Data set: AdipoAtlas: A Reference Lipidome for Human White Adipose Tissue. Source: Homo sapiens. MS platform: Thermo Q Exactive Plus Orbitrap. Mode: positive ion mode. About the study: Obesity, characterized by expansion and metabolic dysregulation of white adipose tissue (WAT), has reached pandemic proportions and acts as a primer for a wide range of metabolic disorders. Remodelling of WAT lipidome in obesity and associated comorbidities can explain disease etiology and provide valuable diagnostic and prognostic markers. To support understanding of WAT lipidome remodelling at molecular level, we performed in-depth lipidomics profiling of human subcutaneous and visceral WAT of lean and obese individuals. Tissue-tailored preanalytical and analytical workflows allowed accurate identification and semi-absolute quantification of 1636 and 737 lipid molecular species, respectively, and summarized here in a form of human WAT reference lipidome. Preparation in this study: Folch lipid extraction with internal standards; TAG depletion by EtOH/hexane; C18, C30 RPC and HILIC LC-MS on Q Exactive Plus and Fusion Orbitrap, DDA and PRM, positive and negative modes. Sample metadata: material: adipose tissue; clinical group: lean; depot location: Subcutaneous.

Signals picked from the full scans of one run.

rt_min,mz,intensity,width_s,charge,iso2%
9.43,446.376,8.0e5,10,-,-
9.44,664.115,7.2e5,13,-,-
9.44,283.263,5.0e5,19,-,-
9.44,469.365,1.9e6,4,-,-
9.44,492.441,6.0e5,8,1,-
9.45,485.339,1.3e6,10,1,6
9.45,345.300,1.1e6,9,1,14
9.45,504.382,7.1e5,9,2,-
9.47,469.365,1.7e6,4,1,-
9.47,367.282,1.3e6,9,1,-
9.47,362.326,9.4e5,9,1,-
9.47,159.030,7.2e5,69,-,-
9.48,214.084,9.1e5,7,-,-
9.48,432.368,7.6e5,9,-,-
9.48,663.781,5.7e5,15,-,-
9.49,447.348,8.9e5,9,2,-
9.51,649.105,9.0e5,15,3,-
9.51,482.369,7.1e5,9,2,-
9.51,480.426,5.2e5,8,1,-
9.52,100.076,5.7e6,7,-,-
9.56,223.133,1.5e6,9,-,-
9.57,270.279,1.4e6,10,1,-
9.57,149.023,1.3e6,30,-,-
9.57,634.430,1.3e6,14,3,-
9.57,425.334,5.7e5,9,2,-
9.57,216.923,6.8e5,82,-,-
9.58,460.355,5.6e5,9,-,-
9.59,214.095,8.0e5,6,-,-
9.60,214.084,8.4e5,11,-,-
9.60,635.099,7.4e5,14,-,-
9.62,220.934,1.1e6,82,-,-
9.63,620.423,8.5e5,15,-,-
9.64,100.076,5.6e6,3,-,-
9.64,379.318,9.2e5,8,-,-
9.64,285.298,9.4e5,14,-,-
9.64,356.909,5.4e5,74,-,-
9.66,288.922,1.6e6,74,-,-
9.67,146.980,4.7e6,45,-,-
9.67,619.755,1.6e6,15,3,-
9.68,284.295,4.6e6,16,-,-
